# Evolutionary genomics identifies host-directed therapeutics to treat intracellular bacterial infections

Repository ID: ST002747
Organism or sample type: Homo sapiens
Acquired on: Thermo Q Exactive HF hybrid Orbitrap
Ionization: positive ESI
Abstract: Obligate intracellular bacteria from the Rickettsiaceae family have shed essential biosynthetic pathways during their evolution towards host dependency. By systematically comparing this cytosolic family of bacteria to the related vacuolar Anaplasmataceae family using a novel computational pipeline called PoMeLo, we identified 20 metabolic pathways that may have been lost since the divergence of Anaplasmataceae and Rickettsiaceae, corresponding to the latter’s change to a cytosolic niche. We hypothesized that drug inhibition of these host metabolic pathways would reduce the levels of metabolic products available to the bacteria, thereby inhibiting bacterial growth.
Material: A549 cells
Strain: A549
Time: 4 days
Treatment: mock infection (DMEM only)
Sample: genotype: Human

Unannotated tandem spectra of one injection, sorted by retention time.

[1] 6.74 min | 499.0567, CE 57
```text
422.3889 | 100
377.9659 | 95
115.5003 | 74
```

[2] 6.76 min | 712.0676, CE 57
```text
386.2785 | 46
338.0513 | 86
285.0479 | 100
283.0499 | 37
179.0404 | 55
149.9630 | 37
118.0238 | 37
98.9847 | 48
85.9984 | 39
51.9137 | 35
```

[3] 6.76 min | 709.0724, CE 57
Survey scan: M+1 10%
```text
556.0596 | 7
464.8043 | 7
338.0484 | 40
336.0535 | 50
285.0461 | 63
283.0494 | 100
179.0406 | 7
177.0442 | 21
91.0630 | 6
88.0639 | 13
71.0372 | 14
```

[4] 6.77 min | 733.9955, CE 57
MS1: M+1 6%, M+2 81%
```text
360.9765 | 82
358.9799 | 100
356.9813 | 16
307.9723 | 32
305.9772 | 71
303.9790 | 23
290.2669 | 15
199.9721 | 17
197.9728 | 17
110.9904 | 25
108.9928 | 61
93.9636 | 34
91.9664 | 98
55.9900 | 30
```

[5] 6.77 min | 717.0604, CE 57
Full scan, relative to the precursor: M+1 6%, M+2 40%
```text
656.1297 | 9
344.0421 | 10
342.0429 | 44
340.0474 | 61
338.0474 | 17
289.0413 | 47
287.0439 | 100
285.0459 | 58
283.0490 | 8
181.0376 | 12
179.0405 | 27
177.0432 | 16
88.0636 | 9
71.0371 | 11
```

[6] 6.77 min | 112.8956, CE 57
```text
112.8958 | 100
95.8658 | 18
68.9368 | 19
53.8964 | 17
```

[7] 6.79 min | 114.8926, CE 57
```text
114.8928 | 100
104.9083 | 31
80.0910 | 21
58.9844 | 22
52.0809 | 28
```

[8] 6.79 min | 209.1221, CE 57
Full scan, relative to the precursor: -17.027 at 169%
```text
192.0955 | 90
191.0895 | 100
190.0824 | 13
150.0847 | 44
149.0793 | 62
146.0917 | 31
122.0905 | 27
121.0838 | 40
120.0774 | 19
118.0727 | 23
94.0736 | 16
93.0669 | 13
83.0290 | 13
```

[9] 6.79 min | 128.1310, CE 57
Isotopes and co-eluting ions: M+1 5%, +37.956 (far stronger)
```text
128.1310 | 100
109.0920 | 23
108.0856 | 19
99.0739 | 5
82.0651 | 5
68.0355 | 5
```

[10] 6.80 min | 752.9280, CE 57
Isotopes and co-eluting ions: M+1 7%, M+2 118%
```text
381.9079 | 12
379.9079 | 28
377.9107 | 8
326.9049 | 20
324.9083 | 12
218.9026 | 6
129.9222 | 15
121.9958 | 5
114.8933 | 24
112.8956 | 100
```

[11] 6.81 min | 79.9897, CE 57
```text
78.0468 | 100
```

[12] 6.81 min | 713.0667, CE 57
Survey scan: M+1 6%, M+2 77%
```text
393.0465 | 5
342.0444 | 5
340.0458 | 29
338.0504 | 42
336.0536 | 15
289.0402 | 4
287.0439 | 52
285.0468 | 100
283.0500 | 37
179.0406 | 18
177.0439 | 19
104.9024 | 5
88.0638 | 11
71.0373 | 8
```

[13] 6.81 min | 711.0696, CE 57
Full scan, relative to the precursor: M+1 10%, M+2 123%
```text
685.6312 | 4
340.0481 | 18
338.0497 | 42
336.0533 | 20
287.0436 | 19
285.0470 | 100
283.0497 | 56
246.2807 | 5
222.1190 | 4
179.0407 | 12
177.0431 | 24
174.1606 | 4
88.0635 | 10
71.0370 | 10
```

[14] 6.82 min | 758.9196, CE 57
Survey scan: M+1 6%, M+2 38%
```text
385.9008 | 17
383.9033 | 30
381.9064 | 26
379.9084 | 10
330.9001 | 20
328.9011 | 17
326.9068 | 11
312.7560 | 9
220.9003 | 13
131.9195 | 12
129.9226 | 23
116.8908 | 19
114.8931 | 90
112.8958 | 100
```

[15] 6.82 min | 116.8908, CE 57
```text
116.8912 | 100
102.2345 | 32
94.2461 | 30
59.1902 | 34
```

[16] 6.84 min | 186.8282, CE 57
```text
112.8957 | 100
104.9075 | 6
103.5698 | 5
63.8244 | 5
```

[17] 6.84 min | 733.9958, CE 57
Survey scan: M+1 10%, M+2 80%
```text
362.9742 | 21
360.9761 | 89
358.9792 | 100
356.9843 | 26
307.9730 | 40
305.9763 | 59
303.9792 | 22
199.9697 | 20
197.9726 | 16
110.9904 | 24
108.9930 | 75
93.9637 | 28
91.9664 | 92
55.9899 | 23
```

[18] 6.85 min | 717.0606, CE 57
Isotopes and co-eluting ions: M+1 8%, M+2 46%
```text
703.0239 | 15
654.5290 | 16
344.0448 | 20
342.0437 | 32
340.0476 | 38
289.0407 | 41
287.0442 | 100
285.0472 | 48
261.9664 | 16
260.7464 | 16
243.9248 | 14
134.1481 | 15
77.0372 | 14
```

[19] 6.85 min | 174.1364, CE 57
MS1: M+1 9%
```text
174.1367 | 6
128.1309 | 100
127.1247 | 15
110.0981 | 3
109.0919 | 12
108.0856 | 11
```

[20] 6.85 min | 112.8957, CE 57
```text
112.8958 | 100
88.4847 | 4
72.1437 | 4
```

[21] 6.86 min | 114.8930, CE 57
```text
114.8930 | 100
84.2358 | 3
58.2369 | 4
```

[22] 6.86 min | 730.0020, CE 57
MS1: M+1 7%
```text
615.6729 | 8
595.0739 | 9
358.9800 | 94
356.9829 | 100
305.9746 | 53
303.9790 | 72
250.9755 | 9
197.9740 | 21
108.9930 | 57
96.0582 | 7
93.9635 | 12
91.9664 | 74
55.9900 | 13
53.0453 | 7
```

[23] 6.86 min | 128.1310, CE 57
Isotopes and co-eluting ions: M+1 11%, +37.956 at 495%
```text
128.1310 | 100
110.0974 | 3
109.0920 | 22
109.0699 | 3
108.0856 | 19
100.1139 | 3
99.0745 | 4
98.1011 | 2
97.0920 | 4
96.0855 | 4
84.0294 | 2
57.0638 | 3
56.0576 | 3
```

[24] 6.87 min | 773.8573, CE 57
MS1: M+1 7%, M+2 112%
```text
402.8354 | 24
400.8376 | 64
398.8399 | 23
349.8309 | 8
347.8341 | 27
345.8382 | 17
292.8363 | 6
241.8285 | 26
239.8325 | 25
188.8258 | 57
186.8281 | 100
114.8926 | 19
112.8957 | 76
72.9630 | 6
```

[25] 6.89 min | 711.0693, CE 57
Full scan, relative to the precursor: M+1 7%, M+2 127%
```text
501.7532 | 11
399.3342 | 11
340.0478 | 14
338.0504 | 33
336.0553 | 17
287.0440 | 23
285.0472 | 100
283.0493 | 65
259.3124 | 12
179.0411 | 30
177.0438 | 24
88.0638 | 18
```

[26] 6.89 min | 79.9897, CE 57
```text
71.6542 | 85
57.4069 | 88
56.4510 | 100
56.2058 | 87
50.4269 | 91
```

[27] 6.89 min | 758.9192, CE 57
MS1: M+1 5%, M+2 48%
```text
385.9033 | 9
383.9029 | 24
381.9064 | 19
379.9084 | 9
330.9008 | 12
328.9039 | 19
326.9047 | 10
275.9000 | 6
218.9027 | 8
131.9201 | 14
129.9225 | 19
116.8913 | 12
114.8931 | 100
112.8957 | 98
```

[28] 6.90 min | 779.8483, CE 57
```text
523.5674 | 17
406.8318 | 21
404.8327 | 63
402.8350 | 57
400.8364 | 35
351.8300 | 19
349.8330 | 34
241.8275 | 35
190.8232 | 75
188.8258 | 100
186.8283 | 66
114.8929 | 76
112.8958 | 79
70.0145 | 16
```

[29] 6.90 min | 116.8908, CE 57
```text
116.8909 | 100
72.0084 | 27
61.9173 | 29
```

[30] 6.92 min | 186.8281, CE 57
```text
150.9999 | 20
148.1810 | 21
112.8959 | 100
96.5850 | 20
61.5080 | 18
60.3101 | 19
```

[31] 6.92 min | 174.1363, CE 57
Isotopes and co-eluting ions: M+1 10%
```text
128.1310 | 100
127.1243 | 15
109.0918 | 8
108.0855 | 13
82.9850 | 4
75.9166 | 4
```

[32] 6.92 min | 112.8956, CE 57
```text
112.8956 | 100
87.6007 | 8
76.4350 | 7
59.8374 | 7
58.5582 | 8
53.1752 | 6
51.3222 | 7
```

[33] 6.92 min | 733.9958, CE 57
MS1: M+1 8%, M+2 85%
```text
362.9723 | 21
360.9762 | 84
358.9788 | 100
356.9831 | 23
307.9737 | 41
305.9762 | 74
303.9782 | 25
199.9705 | 10
112.8960 | 10
110.9902 | 12
108.9931 | 34
93.9635 | 14
91.9665 | 51
55.9898 | 12
```

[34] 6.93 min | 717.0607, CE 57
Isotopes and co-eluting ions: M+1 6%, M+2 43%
```text
598.3448 | 8
342.0463 | 42
340.0471 | 53
338.0504 | 27
291.0371 | 9
289.0409 | 56
287.0438 | 100
285.0465 | 79
283.0493 | 15
181.0377 | 15
179.0404 | 24
177.0445 | 9
88.0637 | 9
71.0370 | 8
```

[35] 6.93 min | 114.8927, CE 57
```text
114.8933 | 100
92.4755 | 18
88.4676 | 16
```

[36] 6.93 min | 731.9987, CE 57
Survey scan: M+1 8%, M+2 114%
```text
360.9780 | 38
358.9796 | 100
356.9816 | 48
307.9746 | 18
305.9762 | 66
303.9802 | 40
199.9707 | 13
197.9738 | 18
112.8958 | 8
110.9905 | 7
108.9930 | 55
93.9639 | 11
91.9665 | 72
55.9899 | 14
```

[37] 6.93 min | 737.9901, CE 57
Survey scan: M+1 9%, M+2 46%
```text
364.9667 | 18
362.9723 | 80
360.9767 | 100
358.9782 | 54
309.9702 | 41
307.9732 | 68
305.9755 | 39
199.9690 | 19
177.1290 | 14
110.9902 | 37
108.9929 | 39
93.9634 | 45
91.9661 | 62
88.0703 | 15
```

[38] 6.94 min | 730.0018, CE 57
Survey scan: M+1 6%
```text
358.9792 | 82
356.9821 | 100
305.9746 | 47
303.9796 | 88
216.8076 | 17
199.9710 | 15
197.9731 | 21
108.9934 | 65
105.9005 | 12
91.9665 | 77
55.9896 | 14
```

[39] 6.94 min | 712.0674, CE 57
```text
362.4196 | 61
338.0506 | 100
285.0467 | 88
283.0499 | 61
262.8672 | 51
132.0521 | 54
87.9622 | 48
84.9147 | 48
57.0221 | 51
51.0147 | 53
```

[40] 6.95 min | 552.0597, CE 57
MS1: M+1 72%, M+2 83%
```text
344.7291 | 100
228.0696 | 98
109.8484 | 93
74.0645 | 92
```

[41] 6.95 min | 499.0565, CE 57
```text
329.8778 | 87
311.0919 | 100
299.1653 | 88
122.0949 | 80
67.9542 | 79
```

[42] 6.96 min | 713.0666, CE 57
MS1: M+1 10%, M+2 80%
```text
391.0540 | 6
342.0437 | 7
340.0473 | 29
338.0503 | 37
336.0527 | 10
287.0435 | 58
285.0469 | 100
283.0502 | 32
232.0446 | 4
181.0379 | 5
179.0406 | 23
177.0432 | 17
88.0637 | 7
71.0369 | 6
```

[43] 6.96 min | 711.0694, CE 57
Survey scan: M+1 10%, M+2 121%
```text
637.9999 | 5
497.4528 | 5
391.0560 | 9
340.0456 | 22
338.0504 | 50
336.0518 | 26
287.0438 | 28
285.0466 | 100
283.0496 | 79
230.0464 | 5
179.0406 | 22
177.0439 | 27
88.0634 | 14
71.0371 | 14
```

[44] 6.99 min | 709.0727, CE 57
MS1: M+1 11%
```text
338.0526 | 36
336.0533 | 52
285.0486 | 46
283.0498 | 100
177.0446 | 28
```

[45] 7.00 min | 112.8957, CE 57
```text
112.8959 | 100
90.7754 | 11
85.5685 | 12
84.0806 | 16
66.2057 | 11
57.4257 | 10
```

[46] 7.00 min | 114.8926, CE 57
```text
114.8932 | 100
79.9838 | 21
```

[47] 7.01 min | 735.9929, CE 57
```text
360.9745 | 100
358.9799 | 52
222.1355 | 58
207.9268 | 55
198.0563 | 46
91.9664 | 58
```

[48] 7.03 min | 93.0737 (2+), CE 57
```text
74.2881 | 81
66.3587 | 100
65.1546 | 79
50.8251 | 80
```

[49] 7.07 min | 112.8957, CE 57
```text
112.8958 | 100
92.4065 | 9
87.5783 | 8
63.7851 | 8
61.8066 | 7
```

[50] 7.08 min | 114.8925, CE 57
```text
114.8926 | 100
84.2762 | 18
68.0202 | 20
67.5935 | 19
```

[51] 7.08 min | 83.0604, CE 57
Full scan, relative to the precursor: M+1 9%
```text
83.0604 | 100
```

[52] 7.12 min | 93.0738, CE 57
```text
66.1374 | 99
64.8142 | 100
59.0339 | 93
53.8404 | 96
```

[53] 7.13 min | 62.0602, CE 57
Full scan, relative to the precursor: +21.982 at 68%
```text
62.0602 | 100
60.4234 | 23
59.1187 | 23
58.5821 | 25
58.1585 | 26
57.1045 | 22
56.5749 | 23
56.1641 | 22
55.3552 | 22
55.1674 | 25
55.0223 | 22
54.4160 | 23
52.4126 | 25
51.8025 | 30
```

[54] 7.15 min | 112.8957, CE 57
```text
112.8954 | 100
79.8952 | 13
62.0560 | 16
59.8913 | 13
```

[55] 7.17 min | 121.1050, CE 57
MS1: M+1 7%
```text
121.1050 | 100
117.0176 | 1
104.9132 | 1
91.1059 | 1
75.0965 | 1
62.0919 | 23
61.0841 | 32
60.0778 | 5
57.9940 | 1
```

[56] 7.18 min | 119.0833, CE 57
```text
60.0765 | 55
59.0731 | 30
59.0687 | 100
58.0653 | 68
```

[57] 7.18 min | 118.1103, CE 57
```text
59.0731 | 54
58.0653 | 100
```

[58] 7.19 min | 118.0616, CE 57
```text
59.0731 | 51
58.0653 | 100
```

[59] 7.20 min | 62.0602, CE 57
```text
62.0602 | 100
59.7313 | 4
57.3444 | 4
53.2276 | 4
```

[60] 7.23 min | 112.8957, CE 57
```text
112.8958 | 100
72.6743 | 21
53.9701 | 18
```
